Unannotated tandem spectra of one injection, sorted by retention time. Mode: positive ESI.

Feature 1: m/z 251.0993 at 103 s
234.951 100 | 198.933 12 | 174.990 10 | 141.025 10 | 207.116 8 | 234.893 7 | 155.014 7 | 152.007 6 | 198.913 6 | 180.925 6 | 216.945 6 | 187.998 6 | 149.931 6 | 105.069 5 | 193.893 5 | 246.062 5

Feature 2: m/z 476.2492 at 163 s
203.122 100 | 147.080 60 | 158.102 46 | 130.055 37 | 231.112 14 | 104.056 14 | 229.120 11 | 156.077 10 | 246.147 10 | 377.146 10 | 216.110 9 | 263.057 9 | 129.106 9 | 301.042 9 | 336.033 9 | 110.069 8 | 112.080 8 | 137.065 8 | 193.007 7 | 146.064 7 | 204.136 7 | 213.089 7

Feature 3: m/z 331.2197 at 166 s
110.076 100 | 120.085 86 | 176.082 49 | 95.065 20 | 232.066 13 | 107.057 12 | 239.114 12 | 150.063 11 | 127.089 11 | 213.042 11 | 221.095 10 | 168.142 10 | 84.087 9 | 187.112 9 | 159.089 9 | 181.165 9 | 172.114 8 | 162.057 8 | 164.087 8 | 135.001 8 | 129.035 8 | 212.124 8

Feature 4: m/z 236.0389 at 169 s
162.057 100 | 164.073 22 | 146.063 18 | 220.030 16 | 228.018 10 | 144.048 9 | 202.021 8 | 134.063 8 | 163.061 8 | 208.058 7 | 228.054 6 | 116.056 6 | 218.010 5 | 118.065 5 | 210.004 5 | 223.029 4 | 186.997 4 | 145.051 4 | 161.050 4 | 124.048 3 | 210.038 3 | 122.063 3

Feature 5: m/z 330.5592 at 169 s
162.057 100 | 282.028 57 | 208.061 39 | 300.038 28 | 264.017 15 | 256.048 14 | 238.039 13 | 246.006 13 | 163.060 10 | 254.035 9 | 220.027 6 | 202.019 6 | 209.064 5 | 283.029 5 | 164.070 5 | 236.022 5 | 301.041 3 | 265.025 2 | 218.011 2 | 134.063 2 | 239.034 2 | 284.031 2

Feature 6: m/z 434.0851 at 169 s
230.042 100 | 208.061 99 | 162.057 62 | 282.027 37 | 300.040 20 | 209.065 10 | 163.060 8 | 264.016 7 | 246.007 5 | 283.031 5 | 427.081 4 | 301.039 3 | 164.073 2 | 210.069 2 | 236.040 2 | 256.049 1 | 409.077 1 | 248.052 1 | 265.028 1

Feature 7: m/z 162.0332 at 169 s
116.053 100 | 144.046 61 | 134.062 31 | 89.044 27 | 133.054 22 | 143.039 12 | 107.056 12 | 146.062 8 | 117.061 8 | 91.057 6 | 135.046 5 | 148.038 5 | 115.046 5 | 77.046 5 | 114.039 5 | 119.058 5 | 106.066 4 | 105.063 4 | 92.056 3 | 117.037 3 | 154.033 3 | 144.093 3

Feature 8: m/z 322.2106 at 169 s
151.125 100 | 235.181 49 | 278.221 32 | 322.210 23 | 280.199 17 | 152.128 14 | 162.057 12 | 276.206 11 | 279.224 10 | 234.196 8 | 150.117 8 | 219.184 7 | 236.185 7 | 164.130 5 | 281.204 4 | 153.135 4 | 110.085 4 | 260.211 4 | 163.124 4 | 236.212 3 | 177.138 3 | 84.085 3

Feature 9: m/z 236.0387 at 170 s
162.057 100 | 228.057 15 | 144.046 11 | 220.028 11 | 163.060 10 | 210.045 10 | 116.053 7 | 174.026 7 | 202.017 7 | 134.063 6 | 208.002 4 | 146.069 4 | 192.033 4 | 208.029 4 | 164.073 3 | 228.023 3 | 136.078 3 | 227.048 3 | 184.008 3 | 107.052 3 | 226.028 3 | 200.005 2

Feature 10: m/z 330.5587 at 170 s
162.057 100 | 282.028 61 | 256.049 18 | 208.061 18 | 264.019 13 | 300.037 12 | 163.059 12 | 246.007 12 | 238.038 9 | 254.033 7 | 283.031 7 | 228.055 5 | 190.049 5 | 210.043 4 | 134.063 4 | 202.018 3 | 220.027 3 | 209.063 3 | 257.054 3 | 144.047 3 | 265.019 2 | 164.065 2

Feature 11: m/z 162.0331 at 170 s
116.054 100 | 144.047 68 | 134.063 49 | 89.043 33 | 117.058 19 | 107.053 16 | 133.053 9 | 106.069 8 | 145.055 8 | 146.059 5 | 135.068 5 | 143.036 3 | 90.044 3 | 154.039 3 | 105.059 3 | 148.040 2 | 108.058 2 | 135.036 2 | 160.041 2 | 114.035 2 | 148.010 2 | 91.063 1

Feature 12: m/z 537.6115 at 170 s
208.061 100 | 453.059 59 | 162.057 33 | 190.051 28 | 471.069 26 | 454.061 15 | 209.063 12 | 282.026 11 | 472.072 7 | 163.060 4 | 191.052 3 | 210.064 2 | 300.044 2 | 283.035 2 | 455.065 2 | 230.041 1 | 264.015 1 | 457.055 1

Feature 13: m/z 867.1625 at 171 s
453.058 100 | 471.069 39 | 454.061 24 | 208.063 11 | 472.072 10 | 455.061 5 | 698.061 3 | 660.110 2 | 282.027 2 | 162.058 2 | 209.066 2 | 473.071 2 | 494.086 1 | 190.054 1 | 452.963 1

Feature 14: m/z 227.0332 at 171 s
162.057 100 | 144.047 22 | 210.043 20 | 220.028 14 | 116.053 12 | 134.064 11 | 202.017 9 | 163.059 8 | 208.029 8 | 174.027 5 | 164.067 4 | 184.015 4 | 146.063 4 | 172.015 4 | 192.032 3 | 190.021 3 | 184.981 3 | 145.051 3 | 106.067 3 | 134.091 2 | 200.003 2 | 91.058 2

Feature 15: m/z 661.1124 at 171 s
453.059 100 | 282.028 80 | 471.073 41 | 208.062 24 | 162.057 20 | 454.064 19 | 264.018 17 | 300.038 16 | 472.073 13 | 190.049 9 | 283.033 9 | 246.007 7 | 209.063 4 | 301.044 4 | 455.062 3 | 163.063 3 | 284.028 3 | 499.121 2 | 305.043 2 | 456.077 2 | 473.072 2 | 509.021 2

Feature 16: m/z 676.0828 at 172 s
469.030 100 | 190.051 32 | 162.057 29 | 470.039 27 | 208.063 22 | 399.066 19 | 381.049 15 | 423.017 15 | 378.036 14 | 471.045 14 | 396.042 14 | 425.043 13 | 472.038 12 | 451.023 11 | 467.028 11 | 155.091 10 | 424.038 10 | 397.045 9 | 379.035 9 | 209.070 8 | 136.077 8 | 313.113 8

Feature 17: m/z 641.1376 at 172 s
208.061 100 | 453.061 45 | 230.043 24 | 190.051 23 | 471.071 19 | 162.057 17 | 209.063 11 | 454.061 9 | 472.070 5 | 437.081 3 | 455.056 3 | 191.053 3 | 331.061 2 | 435.188 2 | 468.212 2 | 439.068 2 | 282.035 2 | 432.139 2 | 210.065 2 | 248.052 2 | 436.142 2 | 437.233 1

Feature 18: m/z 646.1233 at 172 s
230.044 100 | 439.070 54 | 411.080 39 | 208.062 34 | 457.081 23 | 162.057 21 | 437.085 19 | 440.070 16 | 412.075 15 | 190.051 13 | 458.091 10 | 438.090 9 | 209.063 9 | 227.110 7 | 231.045 7 | 393.068 6 | 471.072 6 | 394.056 6 | 383.083 5 | 394.093 5 | 407.160 5 | 188.091 5

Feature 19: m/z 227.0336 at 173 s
162.057 100 | 134.061 28 | 116.054 25 | 211.049 19 | 144.047 14 | 174.030 13 | 184.008 12 | 210.041 10 | 174.986 10 | 208.032 9 | 163.061 9 | 221.029 9 | 220.028 9 | 146.062 8 | 199.992 8 | 209.034 7 | 202.016 7 | 148.056 6 | 129.072 6 | 92.053 6 | 117.059 6 | 136.081 6

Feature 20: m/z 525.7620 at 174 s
253.130 100 | 171.150 47 | 156.079 33 | 199.144 30 | 162.057 17 | 254.130 17 | 208.063 14 | 229.098 13 | 172.074 12 | 501.196 9 | 301.111 9 | 347.117 8 | 217.078 8 | 235.116 7 | 279.099 7 | 230.042 7 | 172.157 6 | 144.083 6 | 159.080 6 | 213.125 6 | 300.040 6 | 271.126 6

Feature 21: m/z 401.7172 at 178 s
201.124 100 | 244.094 40 | 315.127 22 | 147.114 17 | 141.104 15 | 156.105 14 | 202.124 13 | 260.195 12 | 183.113 10 | 157.136 9 | 331.235 9 | 115.052 8 | 245.095 8 | 102.061 7 | 269.125 7 | 110.074 7 | 184.097 6 | 129.104 6 | 173.095 5 | 287.134 5 | 400.205 5 | 156.077 5

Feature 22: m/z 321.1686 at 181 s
223.107 100 | 136.079 72 | 147.116 40 | 251.103 24 | 160.078 22 | 104.056 22 | 188.075 20 | 224.106 19 | 130.087 16 | 110.076 15 | 129.105 15 | 146.064 13 | 260.200 13 | 178.086 11 | 86.102 10 | 207.067 9 | 191.082 8 | 84.090 8 | 175.122 8 | 252.104 7 | 277.150 7 | 301.124 7

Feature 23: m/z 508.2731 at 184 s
508.269 100 | 282.116 24 | 182.080 19 | 409.192 18 | 229.204 18 | 185.163 17 | 244.099 16 | 136.078 15 | 366.211 13 | 175.119 13 | 316.129 13 | 296.127 13 | 195.062 13 | 203.065 12 | 84.087 12 | 222.094 12 | 116.076 12 | 173.088 12 | 169.132 11 | 102.061 11 | 201.086 10 | 213.159 10

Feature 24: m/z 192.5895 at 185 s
132.046 100 | 159.125 92 | 118.069 81 | 135.084 76 | 146.064 75 | 149.108 72 | 175.056 68 | 131.096 61 | 186.938 50 | 147.069 45 | 170.973 44 | 105.078 43 | 161.051 43 | 173.068 43 | 92.058 41 | 162.055 41 | 146.031 40 | 163.018 40

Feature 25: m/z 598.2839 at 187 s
156.080 100 | 177.057 45 | 110.076 31 | 267.170 27 | 213.131 17 | 158.090 15 | 116.072 12 | 171.112 12 | 178.061 12 | 204.140 12 | 203.090 11 | 157.083 11 | 293.152 11 | 145.047 10 | 243.108 10 | 596.310 10 | 270.116 9 | 215.141 9 | 148.049 9 | 189.127 8 | 513.273 8 | 170.059 8

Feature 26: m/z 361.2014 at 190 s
120.085 100 | 221.130 80 | 176.107 45 | 158.095 32 | 175.120 30 | 215.110 29 | 177.103 24 | 146.063 22 | 121.086 18 | 222.131 16 | 162.056 14 | 201.124 14 | 249.131 13 | 117.072 13 | 157.136 13 | 86.100 12 | 188.074 11 | 192.062 10 | 116.073 10 | 119.076 10 | 115.056 9 | 129.105 9

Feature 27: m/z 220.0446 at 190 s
146.063 100 | 162.056 35 | 128.054 24 | 147.067 20 | 130.068 13 | 184.007 11 | 129.051 10 | 185.014 9 | 202.020 9 | 114.098 9 | 212.967 8 | 135.085 7 | 178.036 7 | 134.074 7 | 144.047 7 | 189.060 7 | 206.012 6 | 217.978 6 | 145.090 6 | 214.036 6 | 186.037 6 | 168.027 6

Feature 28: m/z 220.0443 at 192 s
146.062 100 | 128.054 23 | 202.016 22 | 184.008 18 | 147.064 13 | 132.049 11 | 118.070 8 | 162.056 8 | 173.999 7 | 217.991 7 | 129.053 7 | 120.073 7 | 188.977 6 | 106.081 5 | 131.025 4 | 81.081 4 | 210.049 4 | 202.085 4 | 161.109 3 | 211.042 3 | 169.051 3 | 217.076 3

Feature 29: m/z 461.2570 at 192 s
201.124 100 | 183.114 51 | 233.150 31 | 187.145 28 | 202.128 16 | 266.033 14 | 215.136 14 | 156.107 11 | 248.026 9 | 132.106 8 | 138.094 8 | 229.122 8 | 146.062 7 | 86.102 7 | 184.119 6 | 197.131 5 | 312.151 5 | 84.085 4 | 130.092 4 | 185.099 4 | 212.110 4 | 173.133 4

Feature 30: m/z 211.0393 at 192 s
146.062 100 | 128.052 48 | 184.009 25 | 202.017 20 | 147.067 10 | 132.047 10 | 192.036 9 | 186.021 7 | 118.067 6 | 174.056 5 | 129.045 4 | 148.069 4 | 120.081 3 | 163.059 3 | 104.056 3 | 203.023 3 | 134.943 2 | 109.031 2 | 81.037 2 | 110.079 2 | 195.052 2 | 204.039 2

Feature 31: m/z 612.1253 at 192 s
266.033 100 | 421.069 69 | 267.037 21 | 248.023 18 | 284.043 16 | 439.079 15 | 230.013 12 | 422.069 12 | 146.061 5 | 285.049 4 | 129.108 4 | 86.103 3 | 192.070 3 | 215.139 3 | 440.085 3 | 213.123 3 | 240.056 3 | 289.051 3 | 173.093 3 | 120.089 2 | 110.075 2 | 236.030 2

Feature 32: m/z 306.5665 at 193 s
146.063 100 | 266.033 46 | 238.038 22 | 240.057 19 | 230.011 11 | 248.020 9 | 147.065 9 | 284.045 8 | 128.053 6 | 220.027 6 | 132.048 6 | 174.057 5 | 192.065 5 | 186.024 4 | 222.043 4 | 202.020 3 | 267.041 3 | 120.085 2 | 184.008 2 | 256.052 2 | 239.044 2 | 176.045 2

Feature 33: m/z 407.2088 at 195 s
247.108 100 | 136.079 96 | 120.084 81 | 147.115 62 | 294.180 58 | 129.105 42 | 130.090 38 | 201.123 38 | 274.117 30 | 246.123 28 | 403.162 27 | 214.049 23 | 229.119 22 | 202.085 21 | 84.051 17 | 173.131 16 | 275.104 15 | 102.061 13 | 265.117 11 | 248.109 11 | 183.115 11 | 295.180 10

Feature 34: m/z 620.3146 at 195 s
540.000 100 | 536.271 70 | 477.983 47 | 566.291 46 | 291.170 44 | 393.967 43 | 206.122 41 | 558.010 35 | 275.171 32 | 455.992 31 | 180.101 28 | 470.262 28 | 222.115 26 | 150.090 26 | 366.214 22 | 567.294 22 | 620.317 21 | 475.991 19 | 236.128 18 | 305.184 17 | 441.237 17 | 458.275 17

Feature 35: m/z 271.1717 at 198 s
107.053 100 | 191.071 78 | 150.069 65 | 155.121 54 | 112.115 38 | 163.075 29 | 206.118 23 | 192.073 21 | 165.092 20 | 135.047 14 | 151.073 14 | 148.054 12 | 113.073 12 | 195.057 11 | 105.075 11 | 134.074 10 | 84.086 8 | 160.055 8 | 108.055 7 | 229.199 7 | 197.130 7 | 173.137 7

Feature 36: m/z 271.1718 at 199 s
107.054 100 | 150.071 52 | 191.069 52 | 112.116 35 | 155.121 32 | 163.078 25 | 113.075 20 | 206.119 20 | 84.088 18 | 151.072 15 | 165.091 14 | 108.058 12 | 192.075 10 | 132.061 8 | 148.056 7 | 135.048 7 | 133.068 7 | 212.178 6 | 229.202 6 | 124.055 5 | 166.095 5 | 103.058 5

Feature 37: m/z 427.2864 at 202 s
215.140 100 | 110.075 16 | 185.163 16 | 216.137 15 | 175.106 11 | 169.062 10 | 84.089 10 | 425.213 9 | 124.079 8 | 267.029 8 | 181.055 7 | 267.135 7 | 162.054 7 | 219.151 7 | 136.077 7 | 225.070 7 | 116.074 7 | 169.130 7 | 194.039 7 | 129.107 7 | 112.121 7 | 185.134 7

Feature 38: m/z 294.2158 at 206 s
107.053 100 | 206.118 60 | 207.120 16 | 223.024 14 | 219.021 11 | 91.062 10 | 121.051 9 | 205.057 9 | 100.080 9 | 242.039 8 | 141.086 8 | 108.055 7 | 109.065 7 | 162.057 7 | 130.063 6 | 187.028 6 | 166.071 6 | 241.045 6 | 181.054 5 | 114.112 5 | 263.071 5 | 137.061 5

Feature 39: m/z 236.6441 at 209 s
137.062 100 | 107.053 76 | 206.117 23 | 122.040 16 | 234.948 7 | 108.057 7 | 94.044 6 | 84.087 5 | 120.083 5 | 179.071 4 | 100.082 4 | 130.066 4 | 138.068 4 | 146.060 3 | 111.046 3 | 199.114 3 | 204.944 2 | 226.028 2 | 107.030 2 | 151.078 2 | 230.997 2 | 131.053 2

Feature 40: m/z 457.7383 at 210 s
157.135 100 | 185.129 89 | 219.150 52 | 385.148 42 | 120.084 40 | 270.118 36 | 156.080 35 | 229.154 33 | 110.075 24 | 86.102 18 | 253.092 18 | 200.141 18 | 247.142 17 | 206.115 16 | 284.195 15 | 185.164 14 | 368.114 12 | 220.151 12 | 350.110 11 | 235.084 10 | 252.111 10 | 186.129 10

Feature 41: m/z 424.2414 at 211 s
118.090 100 | 100.080 84 | 159.092 29 | 110.076 26 | 120.083 15 | 132.086 15 | 84.087 15 | 119.092 15 | 231.174 13 | 183.116 12 | 270.084 12 | 206.121 11 | 101.083 11 | 169.131 11 | 116.073 11 | 137.063 11 | 224.117 10 | 123.059 10 | 160.099 10 | 83.057 10 | 136.085 9 | 228.101 9

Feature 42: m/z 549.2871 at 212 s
223.144 100 | 251.139 41 | 120.083 23 | 224.147 22 | 263.141 14 | 116.075 11 | 215.137 11 | 146.084 10 | 136.076 8 | 287.155 7 | 252.142 6 | 229.119 6 | 259.166 6 | 241.156 6 | 264.143 6 | 174.100 5 | 183.157 5 | 222.118 5 | 281.164 5 | 110.075 5 | 206.113 5 | 207.111 4

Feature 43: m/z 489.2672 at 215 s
199.144 100 | 116.073 27 | 120.083 22 | 263.138 18 | 227.134 14 | 171.151 12 | 136.078 7 | 129.105 7 | 110.074 7 | 237.129 7 | 249.096 7 | 290.142 6 | 226.118 6 | 307.168 6 | 222.115 5 | 294.179 5 | 145.061 5 | 338.245 5 | 98.102 5 | 137.060 5 | 198.109 5 | 281.103 5

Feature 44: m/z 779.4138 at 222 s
244.128 100 | 245.133 23 | 482.264 16 | 357.209 15 | 341.181 14 | 500.285 10 | 725.383 10 | 387.192 10 | 483.263 8 | 263.140 7 | 359.191 7 | 405.201 7 | 501.273 6 | 388.203 6 | 177.058 6 | 519.281 5 | 187.145 5 | 484.270 5 | 225.077 5 | 487.335 5 | 477.265 5 | 147.083 5

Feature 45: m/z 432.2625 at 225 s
216.125 100 | 136.079 44 | 215.103 43 | 279.096 22 | 187.105 21 | 328.184 21 | 120.085 19 | 147.117 17 | 217.130 16 | 110.075 14 | 378.167 13 | 123.121 13 | 430.217 13 | 259.167 11 | 86.103 11 | 214.094 11 | 116.073 11 | 188.114 10 | 183.151 10 | 159.069 10 | 129.105 10 | 251.125 10

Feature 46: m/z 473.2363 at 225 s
229.155 100 | 187.144 52 | 255.103 49 | 297.108 49 | 473.235 45 | 315.126 39 | 217.134 32 | 120.085 32 | 172.118 31 | 114.106 24 | 116.072 23 | 131.132 20 | 230.157 19 | 183.154 18 | 263.140 17 | 142.127 13 | 130.053 13 | 169.134 12 | 215.134 11 | 199.181 10 | 183.118 9 | 143.123 9

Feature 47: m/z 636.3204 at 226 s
263.138 100 | 470.226 35 | 585.288 35 | 323.160 35 | 555.280 31 | 621.311 26 | 440.217 23 | 359.183 23 | 293.148 22 | 341.170 21 | 377.191 16 | 295.164 15 | 279.132 14 | 488.238 13 | 313.177 13 | 426.197 12 | 331.185 12 | 349.194 11 | 264.143 11 | 524.256 10 | 215.143 9 | 116.076 9

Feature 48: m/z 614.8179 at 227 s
244.129 100 | 357.208 17 | 261.155 16 | 147.075 15 | 263.140 15 | 200.103 15 | 613.295 13 | 235.107 10 | 86.102 10 | 233.163 9 | 245.128 8 | 203.144 8 | 448.275 8 | 563.339 7 | 133.099 7 | 355.233 7 | 120.078 7 | 389.143 6 | 400.209 6 | 374.235 6 | 313.193 6 | 115.044 6

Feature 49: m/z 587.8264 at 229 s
187.145 100 | 215.140 23 | 147.116 15 | 188.149 13 | 260.194 7 | 504.323 6 | 457.198 5 | 344.122 5 | 373.277 4 | 229.091 4 | 263.140 4 | 329.183 4 | 587.829 3 | 228.131 3 | 216.142 3 | 129.102 3 | 130.088 3 | 143.120 3 | 585.316 3 | 474.201 3 | 116.075 3 | 101.076 2

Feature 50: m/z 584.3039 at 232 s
187.144 100 | 232.154 18 | 457.194 18 | 259.111 17 | 143.123 15 | 96.087 15 | 201.123 15 | 180.106 14 | 304.157 14 | 202.081 14 | 469.247 14 | 395.232 13 | 243.151 13 | 276.171 13 | 238.084 13 | 181.097 13 | 294.184 12 | 582.370 12 | 275.191 11 | 344.119 11 | 429.209 11 | 245.133 11

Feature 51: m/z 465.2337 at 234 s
465.235 100 | 361.135 6 | 120.084 5 | 86.101 5 | 180.101 5 | 110.076 4 | 247.149 4 | 428.173 4 | 158.097 4 | 334.170 4 | 375.237 4 | 130.066 3 | 263.080 3 | 231.091 3 | 349.143 3 | 162.059 3 | 272.078 3 | 156.075 3 | 342.122 3 | 377.121 3 | 190.046 3 | 259.112 3

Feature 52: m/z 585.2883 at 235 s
166.052 100 | 585.288 22 | 295.164 21 | 138.058 14 | 167.056 10 | 120.085 9 | 251.138 8 | 541.267 6 | 122.063 5 | 181.098 4 | 263.140 4 | 148.042 4 | 116.074 3 | 277.154 3 | 108.049 3 | 323.162 3 | 542.271 3 | 296.167 3 | 279.135 3 | 210.075 2 | 233.167 2 | 278.153 2

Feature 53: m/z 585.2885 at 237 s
166.052 100 | 295.165 23 | 585.288 18 | 138.057 16 | 120.084 13 | 126.060 9 | 251.136 8 | 167.053 7 | 277.156 7 | 279.134 6 | 541.266 5 | 263.138 5 | 122.066 4 | 116.075 4 | 210.080 4 | 136.079 4 | 148.040 3 | 296.166 3 | 108.052 3 | 170.118 3 | 261.120 3 | 187.151 3

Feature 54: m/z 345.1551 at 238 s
116.075 100 | 208.051 62 | 343.134 37 | 264.130 37 | 120.084 33 | 207.100 20 | 172.032 19 | 273.167 18 | 331.116 17 | 343.095 17 | 228.100 16 | 264.053 16 | 307.129 15 | 286.094 15 | 131.054 15 | 301.117 15 | 287.127 14 | 265.128 14 | 262.074 13 | 256.135 12 | 206.048 12 | 257.091 12

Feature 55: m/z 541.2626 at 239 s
251.138 100 | 166.051 39 | 541.263 27 | 144.103 18 | 252.165 17 | 120.083 13 | 273.123 12 | 233.127 12 | 444.209 11 | 122.066 11 | 279.136 10 | 252.140 10 | 191.069 10 | 249.157 9 | 246.114 9 | 159.094 8 | 130.067 7 | 261.114 7 | 167.061 7 | 188.147 7 | 527.253 7 | 121.089 7

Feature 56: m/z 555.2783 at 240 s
136.043 100 | 265.155 26 | 221.126 18 | 263.138 14 | 249.125 13 | 137.042 12 | 511.255 11 | 555.276 9 | 215.142 9 | 120.083 7 | 266.153 7 | 229.101 7 | 175.121 7 | 479.226 7 | 553.341 6 | 512.262 6 | 297.076 6 | 111.079 6 | 297.118 6 | 201.119 6 | 231.064 6 | 458.235 6

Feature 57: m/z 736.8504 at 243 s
474.228 100 | 273.133 57 | 301.128 53 | 475.232 27 | 736.846 24 | 573.292 22 | 406.230 18 | 263.141 18 | 241.155 17 | 487.194 16 | 730.298 14 | 274.135 13 | 175.122 11 | 244.128 11 | 130.070 11 | 488.202 10 | 644.013 9 | 544.219 9 | 403.186 8 | 230.111 8 | 316.157 8 | 390.214 8

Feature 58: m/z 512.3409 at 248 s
229.155 100 | 143.121 32 | 171.114 13 | 183.151 12 | 230.157 12 | 86.102 11 | 342.238 7 | 211.147 5 | 142.161 4 | 206.116 4 | 120.084 3 | 127.091 3 | 130.064 3 | 155.083 2 | 231.155 2 | 367.101 2 | 434.844 2 | 131.088 2 | 180.103 2 | 146.065 2 | 215.154 2 | 204.112 2

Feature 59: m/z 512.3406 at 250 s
229.155 100 | 143.121 21 | 230.157 12 | 171.114 10 | 86.102 5 | 364.216 5 | 211.145 4 | 110.075 4 | 116.075 4 | 120.084 3 | 129.069 3 | 144.121 3 | 183.150 3 | 172.113 2 | 323.103 2 | 264.064 2 | 268.172 2 | 287.080 2 | 284.196 2 | 132.104 2 | 425.203 2 | 211.116 2

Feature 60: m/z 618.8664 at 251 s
215.139 100 | 263.136 46 | 244.131 37 | 392.215 36 | 359.176 24 | 331.186 22 | 393.218 21 | 357.173 18 | 341.169 15 | 313.182 14 | 506.241 13 | 180.102 12 | 339.156 11 | 329.165 11 | 392.167 11 | 233.129 11 | 277.119 10 | 261.111 10 | 229.159 9 | 216.141 9 | 323.163 8 | 357.220 8

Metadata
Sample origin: Mus musculus
Instrument: maXis 4G
Time: time point 3
Material: feces
Extract: methanol-water (7:3)
Treatment: vehicle
Title: Bile acids gavage experiment
